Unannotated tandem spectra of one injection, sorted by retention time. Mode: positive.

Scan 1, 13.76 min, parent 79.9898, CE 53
* MZ=50.1380|INT=100
* MZ=53.1318|INT=83
* MZ=54.3234|INT=80
* MZ=58.9158|INT=83
* MZ=61.6407|INT=96

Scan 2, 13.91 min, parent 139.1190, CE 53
* MZ=81.9741|INT=6
* MZ=92.0029|INT=6
* MZ=92.1103|INT=100
* MZ=121.0398|INT=11
* MZ=122.0682|INT=9
* MZ=127.9998|INT=6

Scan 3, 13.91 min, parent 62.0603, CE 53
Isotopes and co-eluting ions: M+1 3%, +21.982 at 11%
* MZ=56.0379|INT=4
* MZ=62.0604|INT=100

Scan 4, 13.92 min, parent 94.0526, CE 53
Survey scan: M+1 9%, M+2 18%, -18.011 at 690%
* MZ=52.0186|INT=99
* MZ=67.0421|INT=100
* MZ=72.0829|INT=88

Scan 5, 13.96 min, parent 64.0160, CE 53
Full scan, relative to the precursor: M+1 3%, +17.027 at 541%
* MZ=54.6415|INT=67
* MZ=64.0183|INT=100

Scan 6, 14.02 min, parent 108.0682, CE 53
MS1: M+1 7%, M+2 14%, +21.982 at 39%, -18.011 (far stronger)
* MZ=62.9998|INT=100
* MZ=108.0647|INT=39

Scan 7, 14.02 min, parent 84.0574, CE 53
* MZ=53.2853|INT=46
* MZ=56.0498|INT=100
* MZ=67.5828|INT=50
* MZ=73.2426|INT=44
* MZ=79.3021|INT=45

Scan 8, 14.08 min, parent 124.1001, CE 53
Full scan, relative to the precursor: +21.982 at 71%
* MZ=59.0679|INT=33
* MZ=60.9829|INT=10
* MZ=60.9997|INT=9
* MZ=77.0914|INT=100
* MZ=86.9405|INT=9
* MZ=99.1066|INT=9

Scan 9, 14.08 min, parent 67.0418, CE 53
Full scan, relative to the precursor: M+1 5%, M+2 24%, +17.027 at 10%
* MZ=66.0340|INT=51
* MZ=67.0293|INT=100

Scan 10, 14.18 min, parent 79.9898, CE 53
* MZ=53.0092|INT=89
* MZ=59.2925|INT=78
* MZ=61.5965|INT=82
* MZ=69.3837|INT=83
* MZ=70.5654|INT=100
* MZ=77.3157|INT=92

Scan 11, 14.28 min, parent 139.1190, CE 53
* MZ=74.0867|INT=15
* MZ=92.0007|INT=8
* MZ=92.1104|INT=100
* MZ=97.9430|INT=7
* MZ=121.0401|INT=8
* MZ=122.0684|INT=10

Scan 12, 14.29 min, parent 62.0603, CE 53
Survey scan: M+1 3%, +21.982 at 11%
* MZ=54.9392|INT=5
* MZ=62.0603|INT=100

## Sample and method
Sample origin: Mus musculus
MS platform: Thermo Q Exactive Orbitrap
Sample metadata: dose: 3 µg per mouse; time: 4 h after injection; material: duodenum intestinal content; treatment: intracerebroventricular leptin; sample source: Intestinal content; treatment group: Leptin
Title: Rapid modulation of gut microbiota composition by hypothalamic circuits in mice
